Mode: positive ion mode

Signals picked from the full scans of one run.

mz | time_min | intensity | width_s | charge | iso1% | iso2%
165.984 | 7.14 | 1.2e1 | 3 | - | - | -
184.989 | 7.15 | 2.8e1 | 2 | - | - | -
100.507 | 7.15 | 2.0e1 | 7 | - | - | -
163.041 | 7.15 | 1.6e1 | 5 | - | - | -
112.512 | 7.15 | 9.0e0 | 7 | - | - | -
129.037 | 7.16 | 8.1e0 | 4 | - | - | -
208.943 | 7.17 | 1.3e1 | 6 | - | - | -
115.960 | 7.18 | 1.1e1 | 4 | - | - | -
351.199 | 7.18 | 1.0e1 | 2 | - | - | -
101.069 | 7.18 | 5.0e0 | 5 | - | - | -
185.991 | 7.19 | 8.1e0 | 5 | - | - | -
275.908 | 7.20 | 9.1e0 | 2 | - | - | -
304.873 | 7.20 | 4.1e0 | 4 | - | - | -
184.984 | 7.21 | 2.3e1 | 4 | - | - | -
156.965 | 7.22 | 2.2e1 | 7 | - | - | -
127.979 | 7.24 | 3.0e0 | 4 | - | - | -
128.954 | 7.25 | 5.5e1 | 11 | - | - | -
169.983 | 7.26 | 2.4e1 | 5 | - | - | -
186.958 | 7.26 | 9.3e1 | 4 | - | - | -
193.925 | 7.26 | 4.1e0 | 4 | - | - | -
112.016 | 7.27 | 5.5e1 | 11 | - | - | -
211.127 | 7.27 | 1.6e1 | 4 | - | - | -
600.271 | 7.27 | 6.9e0 | 3 | - | - | -
130.013 | 7.28 | 1.4e1 | 8 | - | - | -
126.975 | 7.28 | 8.1e0 | 5 | - | - | -
236.936 | 7.29 | 1.7e1 | 4 | - | - | -
142.977 | 7.30 | 1.0e1 | 5 | - | - | -
129.047 | 7.30 | 7.6e0 | 5 | - | - | -
102.008 | 7.31 | 1.0e1 | 9 | - | - | -
158.004 | 7.32 | 2.9e1 | 4 | - | - | -
112.517 | 7.33 | 1.7e1 | 6 | - | - | -
101.071 | 7.33 | 5.1e0 | 5 | - | - | -
140.952 | 7.34 | 6.1e0 | 4 | - | - | -
101.502 | 7.34 | 4.1e0 | 4 | - | - | -
141.962 | 7.37 | 6.9e1 | 5 | - | - | -
176.987 | 7.37 | 5.1e0 | 3 | - | - | -
111.511 | 7.38 | 1.4e1 | 6 | - | - | -
185.972 | 7.38 | 6.5e0 | 4 | - | - | -
119.048 | 7.38 | 6.1e0 | 3 | - | - | -
112.018 | 7.39 | 5.5e1 | 9 | - | - | -
111.982 | 7.40 | 1.7e1 | 5 | - | - | -
473.125 | 7.41 | 2.4e1 | 4 | - | - | -
172.992 | 7.42 | 1.4e1 | 4 | - | - | -
139.022 | 7.42 | 1.2e1 | 8 | - | - | -
141.012 | 7.42 | 5.5e0 | 5 | - | - | -
101.012 | 7.42 | 5.3e0 | 5 | - | - | -
143.966 | 7.42 | 2.0e1 | 6 | - | - | -
112.523 | 7.44 | 1.0e1 | 5 | - | - | -
199.979 | 7.45 | 1.5e1 | 4 | - | - | -
100.506 | 7.45 | 1.3e1 | 5 | - | - | -
156.974 | 7.47 | 2.9e1 | 4 | - | - | -
186.961 | 7.48 | 9.3e1 | 4 | - | - | -
158.006 | 7.48 | 2.7e1 | 5 | - | - | -
114.965 | 7.48 | 1.1e1 | 4 | - | - | -
110.518 | 7.48 | 8.1e0 | 6 | - | - | -
117.971 | 7.50 | 5.1e0 | 4 | - | - | -
175.030 | 7.50 | 3.0e0 | 5 | - | - | -
128.954 | 7.52 | 4.5e1 | 4 | - | - | -
114.986 | 7.52 | 5.1e0 | 4 | - | - | -
130.015 | 7.53 | 1.5e1 | 3 | - | - | -
165.122 | 7.53 | 4.1e1 | 3 | - | - | -
201.000 | 7.54 | 1.5e1 | 4 | - | - | -
129.048 | 7.54 | 7.1e0 | 5 | - | - | -
185.113 | 7.54 | 5.1e0 | 3 | - | - | -
184.986 | 7.55 | 3.1e1 | 2 | - | - | -
172.965 | 7.55 | 1.3e1 | 5 | - | - | -
102.023 | 7.55 | 1.1e1 | 4 | - | - | -
100.008 | 7.55 | 5.9e0 | 3 | - | - | -
112.016 | 7.58 | 7.1e1 | 17 | - | - | -
100.012 | 7.58 | 5.1e0 | 4 | - | - | -
102.028 | 7.59 | 1.7e1 | 2 | - | - | -
145.936 | 7.59 | 1.7e1 | 4 | - | - | -
208.937 | 7.59 | 8.9e0 | 4 | - | - | -
101.074 | 7.59 | 8.1e0 | 2 | - | - | -
204.961 | 7.59 | 4.1e0 | 3 | - | - | -
141.963 | 7.60 | 6.3e1 | 6 | - | - | -
140.985 | 7.60 | 1.0e1 | 6 | - | - | -
185.986 | 7.60 | 6.1e0 | 6 | - | - | -
113.962 | 7.62 | 3.7e1 | 7 | - | - | -
143.955 | 7.62 | 1.7e1 | 3 | - | - | -
117.971 | 7.64 | 4.1e0 | 5 | - | - | -
172.003 | 7.65 | 2.5e1 | 5 | - | - | -
154.994 | 7.65 | 2.3e1 | 5 | - | - | -
115.963 | 7.66 | 1.0e1 | 4 | - | - | -
119.084 | 7.68 | 2.8e1 | 4 | - | - | -
117.930 | 7.68 | 4.1e0 | 5 | - | - | -
128.951 | 7.70 | 3.3e1 | 4 | - | - | -
149.955 | 7.70 | 1.7e1 | 7 | - | - | -
198.152 | 7.70 | 3.1e1 | 4 | - | - | -
271.087 | 7.71 | 8.8e1 | 5 | - | - | -
158.001 | 7.71 | 3.0e1 | 4 | - | - | -
111.516 | 7.71 | 1.9e1 | 8 | - | - | -
159.965 | 7.75 | 1.8e1 | 4 | - | - | -
184.978 | 7.77 | 2.3e1 | 4 | - | - | -
158.004 | 7.78 | 3.9e1 | 12 | - | - | -
100.505 | 7.78 | 2.1e1 | 6 | - | - | -
100.510 | 7.79 | 2.7e1 | 6 | - | - | -
165.986 | 7.80 | 8.1e0 | 3 | - | - | -
112.015 | 7.80 | 6.6e1 | 6 | - | - | -
139.018 | 7.81 | 1.6e1 | 6 | - | - | -
